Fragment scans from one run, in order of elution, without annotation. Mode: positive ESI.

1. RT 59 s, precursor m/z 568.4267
mz,intensity
45.0454,45
109.1004,42
119.0845,36
133.0998,47
171.1024,34
279.2285,58
515.4417,38
533.4532,42
550.4588,41
568.4274,100

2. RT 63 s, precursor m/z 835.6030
mz,intensity
184.0732,100
185.0762,10
835.6028,98

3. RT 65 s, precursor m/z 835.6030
mz,intensity
184.0733,100
185.0781,8
835.6046,96

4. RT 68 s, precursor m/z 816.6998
mz,intensity
86.0962,7
184.0728,100
185.0757,6
745.4520,3
758.5699,21
798.6970,4
816.7025,50

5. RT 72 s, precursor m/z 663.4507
mz,intensity
129.0541,15
268.2630,14
327.0746,20
383.1451,20
495.2661,30
551.3245,49
552.3332,17
607.3898,83
608.3908,48
663.4581,100

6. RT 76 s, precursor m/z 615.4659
mz,intensity
45.0444,30
89.0595,22
109.0999,36
149.1348,14
151.1109,19
171.1021,20
231.0831,20
281.2480,50
416.2554,18
615.4573,100

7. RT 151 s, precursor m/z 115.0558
mz,intensity
43.0546,49
44.0172,12
45.0147,100
59.0300,5
65.0398,7
69.0713,24
115.0525,10

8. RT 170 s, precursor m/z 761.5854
mz,intensity
86.0951,5
125.0680,5
184.0729,100
185.0757,26
761.5857,95

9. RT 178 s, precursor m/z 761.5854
mz,intensity
43.0173,6
113.0581,3
184.0739,83
185.0756,22
186.0722,3
187.0796,4
257.1728,6
321.2812,3
352.2882,4
761.5860,100

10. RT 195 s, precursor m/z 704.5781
mz,intensity
184.0730,100
185.0765,19
505.3038,3
704.5770,22

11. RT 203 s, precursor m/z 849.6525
mz,intensity
86.0968,6
184.0729,100
185.0755,7
792.5920,4
849.6537,64

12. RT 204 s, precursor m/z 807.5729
mz,intensity
184.0732,100
185.0776,5
807.5730,54

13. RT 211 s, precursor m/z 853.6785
mz,intensity
184.0740,78
185.0772,14
227.0779,6
574.3483,3
580.5236,4
794.5950,5
795.5428,4
795.6075,62
796.6163,29
853.6862,100

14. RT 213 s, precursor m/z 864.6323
mz,intensity
60.0811,5
86.0949,3
184.0736,100
185.0730,6
805.5616,7
806.5671,89
807.5677,30
864.6452,93

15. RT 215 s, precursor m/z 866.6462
mz,intensity
184.0740,51
185.0733,8
496.3298,4
808.5839,100
809.5854,41
860.6382,4

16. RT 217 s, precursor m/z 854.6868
mz,intensity
125.0033,16
177.1119,10
184.0721,100
219.2116,11
399.2239,9
671.4941,16
796.6037,52
797.4918,8
810.5989,15
854.6911,97

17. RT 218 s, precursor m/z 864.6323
mz,intensity
184.0733,34
806.5696,100
807.5705,21
808.5756,3

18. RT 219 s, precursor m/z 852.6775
mz,intensity
162.9521,12
184.0724,100
184.2255,3
185.0652,6
481.3299,5
794.5989,8
852.6763,67

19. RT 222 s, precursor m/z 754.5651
mz,intensity
44.0502,7
89.0607,3
184.0738,100
243.1985,4
361.2700,3
392.2946,4
393.2892,9
418.3149,5
613.5399,7
613.5638,7

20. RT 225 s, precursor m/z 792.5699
mz,intensity
87.0994,6
117.0841,3
184.0355,4
184.0733,100
185.0754,8
366.1955,3
651.5257,4
792.5602,69

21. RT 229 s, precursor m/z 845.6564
mz,intensity
184.0729,17
185.0786,15
787.5995,100
788.6044,11

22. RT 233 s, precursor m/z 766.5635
mz,intensity
184.0737,100
184.1789,3
271.2334,8
526.7936,4
583.5005,5
625.5242,28
626.5596,12
626.9797,6
766.5681,92

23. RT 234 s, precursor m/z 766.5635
mz,intensity
62.9612,7
69.0710,17
184.0716,100
186.0715,11
209.1153,6
339.2898,12
625.5083,36
626.5073,6
731.5359,9
766.5702,62

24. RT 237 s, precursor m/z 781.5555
mz,intensity
184.0733,100
781.5570,19

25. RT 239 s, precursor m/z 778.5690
mz,intensity
71.0839,18
98.9828,20
184.0731,51
387.2899,59
388.2952,23
389.3026,17
415.3243,23
637.5571,100
638.5502,24
778.5652,57

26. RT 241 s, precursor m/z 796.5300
mz,intensity
119.0488,5
134.1153,5
162.9550,23
184.0733,52
185.0758,7
351.2912,4
655.5615,12
737.4455,15
738.4407,9
796.5324,100

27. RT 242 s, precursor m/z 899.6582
mz,intensity
184.0718,19
786.5977,100
787.6035,28

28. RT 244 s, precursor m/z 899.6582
mz,intensity
184.0718,20
227.1302,4
785.5944,4
786.6019,100
787.5993,32

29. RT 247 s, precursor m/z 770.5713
mz,intensity
79.0529,4
184.0729,97
185.0747,9
407.3101,5
627.5325,5
628.5385,12
629.5435,100
630.5464,9
712.4262,7
770.5765,56

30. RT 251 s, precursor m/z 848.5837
mz,intensity
111.0430,6
184.0726,100
186.2224,6
735.5739,30
789.5025,10
790.5998,9
830.3502,8
830.5694,100
831.5668,49
848.5750,82

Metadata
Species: Homo sapiens
Instrument: 6545 Q-TOF LC/MS
Study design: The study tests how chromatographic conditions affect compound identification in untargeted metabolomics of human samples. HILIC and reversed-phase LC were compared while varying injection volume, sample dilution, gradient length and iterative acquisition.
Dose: 2 uL injection
Study: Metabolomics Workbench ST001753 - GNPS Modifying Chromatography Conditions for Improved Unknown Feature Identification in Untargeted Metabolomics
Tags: GNPS
